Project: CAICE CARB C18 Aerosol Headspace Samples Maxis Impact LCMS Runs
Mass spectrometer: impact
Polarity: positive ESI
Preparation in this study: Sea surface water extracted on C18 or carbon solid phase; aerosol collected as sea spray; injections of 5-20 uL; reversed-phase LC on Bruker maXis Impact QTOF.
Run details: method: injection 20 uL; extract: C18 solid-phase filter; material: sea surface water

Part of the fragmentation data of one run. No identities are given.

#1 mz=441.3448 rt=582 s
MZ,INTENSITY
439.3483,999
184.8854,809
186.9940,645
136.1247,594
242.8445,594
135.1150,581
185.8851,581
337.1152,581
280.9511,569
319.8424,569
162.9086,556
149.8655,531
177.1040,531
296.8250,518

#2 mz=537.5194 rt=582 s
MZ,INTENSITY
282.2822,999
281.2953,271
283.2800,205
129.9852,174
497.2847,142
212.0020,138
300.3103,134
454.1765,134
266.9883,125
186.9987,122
266.8894,122
184.8914,120
323.1619,113
341.3123,113

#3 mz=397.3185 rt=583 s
MZ,INTENSITY
366.1303,999
142.9456,928
249.1443,728
148.0281,685
395.1014,656
388.0399,628
173.1220,614
331.2259,614
247.8904,585
277.1439,585
149.0946,571
175.0377,571
201.1606,557
289.0478,528

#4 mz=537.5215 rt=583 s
MZ,INTENSITY
282.2794,999
283.2806,530
184.8883,272
211.9986,202
434.2442,199
129.9843,189
187.9948,186
281.2966,183
294.0049,172
386.1055,167
144.0844,159
151.0948,159
241.1923,159
498.3467,156

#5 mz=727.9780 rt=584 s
MZ,INTENSITY
685.4360,999
686.4379,635
687.4468,164
177.1126,123
688.4422,96
166.0856,83
703.4562,76
221.1315,74
133.0862,72
144.0786,66
134.0928,63
102.0622,59
155.0959,58
371.1667,55

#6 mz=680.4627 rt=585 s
MZ,INTENSITY
495.2697,999
607.3961,893
551.3267,810
663.4575,547
496.2722,469
608.3987,464
664.4588,412
552.3391,353
439.2064,263
609.4234,171
268.9991,145
519.2679,139
440.2042,135
678.4464,121

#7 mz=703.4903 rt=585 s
MZ,INTENSITY
551.3282,999
607.3925,970
495.2643,641
663.4545,600
133.0856,311
144.0805,168
221.1434,158
166.0867,149
177.1115,136
377.2132,127
243.1548,122
373.9065,121
439.2031,108
155.0993,93

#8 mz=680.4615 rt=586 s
MZ,INTENSITY
495.2653,999
607.3942,958
551.3270,677
663.4519,620
552.3300,539
608.3956,403
496.2666,322
664.4630,243
439.2043,218
268.9990,174
665.4504,157
609.3972,135
497.2769,124
186.9960,103

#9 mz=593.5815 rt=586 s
MZ,INTENSITY
310.3129,999
184.8904,382
282.2894,290
186.9956,279
327.3381,271
348.8866,214
269.0024,195
311.3185,176
133.0863,162
268.0373,162
285.7245,135
179.1584,130
262.9761,130
105.9972,127

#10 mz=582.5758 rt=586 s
MZ,INTENSITY
282.2808,999
299.3079,373
281.2990,305
283.2836,250
537.5425,162
300.3129,137
538.5363,134
186.9965,133
266.8973,81
184.8907,75
269.0015,71
144.1850,49
254.2303,49
158.9658,47

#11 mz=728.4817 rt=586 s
MZ,INTENSITY
685.4359,999
686.4396,719
687.4432,158
686.9468,111
688.4460,81
385.1858,74
144.0781,67
265.1653,67
230.1667,64
685.3281,63
210.1233,58
582.3536,56
686.3314,56
266.8958,55

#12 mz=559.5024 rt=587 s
MZ,INTENSITY
184.8881,999
515.3138,707
557.4317,696
109.1008,662
244.9648,629
266.9149,595
207.8749,584
120.0888,550
173.1539,539
308.3002,539
309.3391,528
411.0829,528
282.2758,516
129.9858,505

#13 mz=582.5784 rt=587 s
MZ,INTENSITY
282.2817,999
283.2838,392
299.3056,350
537.5383,312
281.2959,163
300.3121,96
538.5346,62
184.8919,57
266.8877,52
64.0626,50
310.3077,50
499.3821,50
325.2852,49
125.0354,44

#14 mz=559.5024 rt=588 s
MZ,INTENSITY
557.4924,999
228.9784,628
184.8860,580
403.2109,500
305.3268,467
266.8873,443
372.1749,427
142.9600,403
130.1590,395
510.3646,395
186.9967,387
315.1898,371
312.1258,363
516.3027,363

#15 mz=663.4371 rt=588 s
MZ,INTENSITY
133.0869,999
495.2647,781
607.3868,748
551.3190,668
177.1104,630
232.1376,587
268.9983,587
496.2733,492
413.2709,398
439.2017,398
144.0749,393
307.0993,374
421.2304,374
552.3271,374

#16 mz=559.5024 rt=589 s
MZ,INTENSITY
228.9850,999
371.1776,707
202.8997,584
325.0137,537
488.3798,537
188.0037,528
226.8785,518
346.8167,500
210.0775,490
224.9775,472
403.1975,472
282.2782,462
369.3579,453
450.1059,453

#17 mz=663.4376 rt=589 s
MZ,INTENSITY
495.2672,999
552.3353,886
144.0826,744
551.3246,730
607.3938,581
186.9960,539
383.1393,510
377.2092,496
177.1155,489
657.3769,446
369.7364,432
440.2086,432
496.2690,432
166.0901,418

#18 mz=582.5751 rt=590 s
MZ,INTENSITY
282.2819,999
299.3087,544
281.2997,242
283.2835,241
537.5369,163
300.3111,129
187.0004,69
538.5375,64
310.3146,57
284.2812,40
539.5314,34
269.0025,33
297.2851,32
111.1212,32

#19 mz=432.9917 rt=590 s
MZ,INTENSITY
186.9976,999
104.9914,380
268.9984,232
184.8908,184
431.3451,176
184.9841,152
83.9415,126
305.2685,120
135.0922,116
317.2170,109
171.0648,101
90.9378,96
175.1357,96
185.8973,96

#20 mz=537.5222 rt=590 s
MZ,INTENSITY
282.2815,999
299.3062,249
283.2835,244
281.2993,185
300.3086,83
184.8901,54
310.3173,39
254.2526,38
497.2927,36

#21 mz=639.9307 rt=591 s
MZ,INTENSITY
310.3113,999
327.3392,372
513.2670,357
559.5212,321
625.4142,220
342.3469,218
593.5941,209
177.1298,205
133.0857,203
514.2558,182
311.3157,169
221.1379,165
228.9857,160
52.9565,156

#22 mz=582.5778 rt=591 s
MZ,INTENSITY
282.2820,999
299.3092,509
283.2849,328
281.2968,291
537.5368,245
186.9966,97
300.3086,97
538.5441,69
539.5427,46
104.9899,43
284.2871,37
537.6129,32
210.9925,31
228.9848,31

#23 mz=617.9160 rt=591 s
MZ,INTENSITY
615.5797,999
177.1151,673
133.0839,574
144.0755,288
166.0909,269
421.2423,227
188.1069,205
377.2053,205
463.2539,201
227.2003,194
117.0920,182
187.0030,177
265.1594,177
122.0661,158

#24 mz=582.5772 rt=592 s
MZ,INTENSITY
282.2822,999
299.3073,364
537.5342,228
281.2979,212
283.2846,199
300.3096,83
538.5427,79
310.3256,40
280.2599,33
81.0803,31
299.3520,30

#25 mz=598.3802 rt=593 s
MZ,INTENSITY
519.2627,999
122.0944,200
133.0878,171
520.2720,159
187.0010,151
255.2325,141
551.5105,137
166.0899,127
519.1146,127
144.0803,123
178.1190,119
280.2526,119
177.1189,113
289.1540,111

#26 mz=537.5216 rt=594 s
MZ,INTENSITY
282.2827,999
283.2863,190
281.2986,174
299.3097,171
497.2801,147
498.2800,69
537.5274,66
300.3114,57

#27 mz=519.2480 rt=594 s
MZ,INTENSITY
363.1738,999
307.1180,474
364.1770,370
251.0508,336
419.2408,336
186.9999,237
517.3776,221
357.1600,198
503.4144,187
503.2350,172
252.0532,169
420.2393,148
252.1495,138
426.1792,138

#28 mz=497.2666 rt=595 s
MZ,INTENSITY
441.2176,999
442.2256,530
494.5543,327
133.0882,287
332.8839,270
331.0868,261
329.2404,239
309.1344,230
186.9929,221
194.1891,221
171.8880,217
364.1870,217
435.3664,217
331.2496,212

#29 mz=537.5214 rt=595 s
MZ,INTENSITY
282.2817,999
299.3089,290
283.2830,269
281.2967,206
497.2824,177
300.3161,96
498.2852,84
441.2178,50
499.2821,40
129.9894,35
184.8911,33

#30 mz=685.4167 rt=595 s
MZ,INTENSITY
519.2637,999
520.2639,605
521.2679,92
496.2708,77
133.0866,72
551.3404,63
497.2589,60
601.2786,56
608.4015,55
189.1453,54
295.2452,52
603.5811,52
609.3962,51
537.2897,49

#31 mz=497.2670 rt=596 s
MZ,INTENSITY
441.2152,999
186.9964,463
442.2247,380
184.8877,374
443.2222,359
181.0188,302
251.0039,297
353.1111,276
251.0620,270
253.0664,265
495.3481,265
106.9085,260
309.1286,255
193.0598,250

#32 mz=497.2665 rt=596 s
MZ,INTENSITY
441.2170,999
357.1621,250
442.2243,250
365.1811,219
269.0004,216
303.8699,170
385.1377,155
244.8419,153
266.8865,147
266.9775,147
476.3433,138
212.1752,135
310.1240,135
251.0416,132

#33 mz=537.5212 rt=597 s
MZ,INTENSITY
282.2810,999
497.2807,339
299.3075,240
283.2849,211
281.2963,203
498.2948,180
441.2141,95
534.3742,41
499.2787,35
442.2344,35
266.8897,31

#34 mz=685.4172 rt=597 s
MZ,INTENSITY
519.2623,999
520.2637,348
553.3314,78
683.2703,73
496.2925,55
609.4106,45
552.3201,43
608.4022,41
665.4409,41
683.4182,36
151.1003,35
184.8928,33
380.1018,33
552.3484,33

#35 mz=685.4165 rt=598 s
MZ,INTENSITY
519.2644,999
520.2682,385
532.3505,99
497.2602,66
609.4018,60
496.2678,54
608.3974,54
214.2631,47
665.4655,46
144.0802,45
186.9963,44
521.2658,44
297.3263,42
221.1433,41

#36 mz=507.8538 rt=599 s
MZ,INTENSITY
282.2825,999
166.0943,726
271.2781,434
311.3158,400
254.2462,353
283.2810,330
299.3202,320
177.1166,302
133.0863,292
481.2909,288
168.1152,283
102.0646,278
178.1168,278
188.1016,269

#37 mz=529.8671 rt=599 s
MZ,INTENSITY
310.3376,999
144.0802,982
377.2214,982
133.0980,933
443.3140,884
447.3846,868
155.1052,851
184.8974,835
200.9725,819
221.1581,819
365.9910,770
490.3153,770
186.9986,721
268.9926,721

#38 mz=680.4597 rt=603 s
MZ,INTENSITY
551.3306,999
495.2656,968
607.3957,854
663.4565,468
519.2603,434
552.3329,389
439.2055,328
608.3941,307
664.4576,291
496.2727,284
609.3981,202
665.4727,171
520.2733,146
440.2197,126

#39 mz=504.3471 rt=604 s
MZ,INTENSITY
347.1771,999
403.2434,491
291.1149,378
459.2999,174
404.2359,172
121.0673,143
348.1864,143
501.3729,133
292.1180,125
405.2382,117
460.3079,117
423.2026,114
235.0532,102
424.2219,96

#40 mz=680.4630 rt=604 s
MZ,INTENSITY
551.3314,999
663.4567,982
495.2679,962
607.3929,731
664.4552,560
552.3355,479
519.2617,476
608.3932,420
439.2012,390
496.2676,283
609.3959,212
520.2637,178
663.5258,139
383.1342,136

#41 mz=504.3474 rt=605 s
MZ,INTENSITY
347.1778,999
291.1169,499
235.0548,247
348.1829,173
403.2468,131
459.3036,105
292.1187,86
184.8909,62
501.3792,62
177.1230,53
236.0638,50
502.3799,50
125.9871,47
127.9973,47

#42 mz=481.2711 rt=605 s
MZ,INTENSITY
133.0842,999
151.1198,765
318.9938,727
187.0021,688
225.1714,688
405.2186,688
479.4385,674
232.9845,636
177.1124,623
227.1996,623
450.3337,610
186.8932,571
478.4376,545
131.9853,532

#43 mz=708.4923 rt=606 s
MZ,INTENSITY
551.3300,999
495.2662,969
607.3924,945
663.4545,716
608.3976,469
664.4596,447
496.2723,321
552.3311,282
439.2015,275
609.3895,68
383.1387,64
553.3464,61
665.4576,51
495.3715,45

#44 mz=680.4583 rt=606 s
MZ,INTENSITY
551.3273,999
607.3936,895
495.2651,779
663.4564,576
608.3946,454
439.2069,448
496.2681,384
552.3318,362
519.2613,282
664.4614,240
553.3379,114
609.4068,98
355.0779,94
520.2675,79

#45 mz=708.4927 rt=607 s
MZ,INTENSITY
551.3303,999
495.2675,952
607.3909,800
663.4583,480
496.2696,372
552.3345,363
608.3958,352
664.4575,232
439.2093,127
665.4680,92
609.4004,91
440.2085,83
497.2697,71
553.3243,59

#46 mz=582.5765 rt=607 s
MZ,INTENSITY
282.2823,999
299.3074,757
281.2965,336
537.5355,224
283.2824,218
538.5443,135
300.3123,99
284.2814,88
133.0911,68
296.2530,66
310.3108,66
485.3871,63
130.9615,62
172.1223,62

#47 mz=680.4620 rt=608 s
MZ,INTENSITY
607.3935,999
495.2666,960
551.3279,725
663.4512,666
664.4593,573
496.2709,472
608.3973,426
552.3331,404
439.2056,397
519.2620,323
553.3281,193
497.2857,126
440.2416,119
227.2029,116

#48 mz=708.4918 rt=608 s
MZ,INTENSITY
495.2674,999
607.3950,881
663.4569,855
551.3280,779
496.2719,408
608.3930,378
664.4619,318
552.3358,282
439.2074,154
665.4613,100
383.1478,93
497.2822,90
440.2062,87
609.4025,82

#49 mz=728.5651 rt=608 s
MZ,INTENSITY
685.4376,999
686.4395,650
687.4478,212
177.1145,159
712.5593,92
688.4451,88
184.8909,78
341.3401,78
133.0903,72
685.5396,70
459.2935,66
711.5692,58
117.0921,55
728.5696,53

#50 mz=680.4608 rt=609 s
MZ,INTENSITY
607.3937,999
663.4572,987
551.3272,930
495.2679,929
552.3305,549
439.2006,548
664.4548,431
496.2715,418
608.3972,411
519.2635,305
665.4648,193
383.1462,149
553.3465,146
429.0840,140

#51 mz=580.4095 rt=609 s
MZ,INTENSITY
282.2811,999
299.3064,472
281.2969,218
283.2792,194
537.5393,159
284.2762,83
173.1504,79
173.1689,79
538.5419,79
437.8617,62
177.1282,56
254.9097,53
419.8919,52
175.1331,51

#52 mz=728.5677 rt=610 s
MZ,INTENSITY
685.4377,999
686.4398,378
687.4475,113
688.4495,89
133.0841,71
177.1210,67
705.4577,54
528.0319,49
107.0893,46
519.2496,46
222.1496,45
649.4363,44
685.2279,44
291.2164,42

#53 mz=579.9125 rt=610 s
MZ,INTENSITY
282.2815,999
281.2949,411
299.3085,390
537.5414,350
283.2865,297
519.2529,136
173.1546,122
476.8812,115
322.9265,101
479.8792,99
519.5334,98
187.7936,96
115.0778,95
175.1382,93

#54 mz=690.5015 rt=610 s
MZ,INTENSITY
687.4485,999
418.7717,277
686.4473,258
371.1100,213
104.9883,206
311.3120,202
481.1813,198
371.1812,195
484.1871,195
548.0544,195
343.3513,191
239.1313,183
399.3115,180
272.9827,176

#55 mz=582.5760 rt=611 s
MZ,INTENSITY
282.2820,999
299.3078,366
281.2952,328
537.5372,195
538.5417,177
300.3154,110
284.8164,107
254.2535,105
294.0127,97
284.2900,88
318.9830,88
280.2747,86
538.8809,86
580.9827,85

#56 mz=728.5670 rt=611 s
MZ,INTENSITY
685.4335,999
686.4405,739
687.4442,223
703.4374,127
459.2815,104
686.5164,93
266.8929,90
645.4844,75
684.3904,67
54.0796,63
375.3013,63
285.0194,62
670.4523,62
503.3104,61

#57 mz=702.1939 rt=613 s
MZ,INTENSITY
355.0707,999
223.0646,453
281.0537,332
356.0716,313
429.0888,308
359.0322,250
285.0094,242
372.1007,235
299.0612,221
371.1067,215
357.0715,193
149.0442,182
341.0173,166
360.0319,149

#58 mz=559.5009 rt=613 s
MZ,INTENSITY
557.4365,999
104.9883,44
142.9413,44
117.0961,43
324.8663,41
396.4317,40
421.2944,40
184.9999,36
215.1340,35
547.9752,35
307.1158,35
129.9843,33
475.8264,32
221.1460,31

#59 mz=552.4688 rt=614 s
MZ,INTENSITY
133.0851,999
177.1143,880
550.6353,834
341.3483,697
223.0486,605
447.4177,605
281.2949,596
283.1716,596
254.2495,578
385.1733,550
476.8551,541
119.0517,532
225.0396,504
313.2411,504

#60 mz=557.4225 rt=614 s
MZ,INTENSITY
304.9061,999
473.3425,883
554.5519,883
300.3246,796
514.4489,796
266.8802,767
475.3546,767
148.9253,753
255.2299,753
282.2902,753
254.2436,739
437.8838,739
400.7877,724
429.0446,724
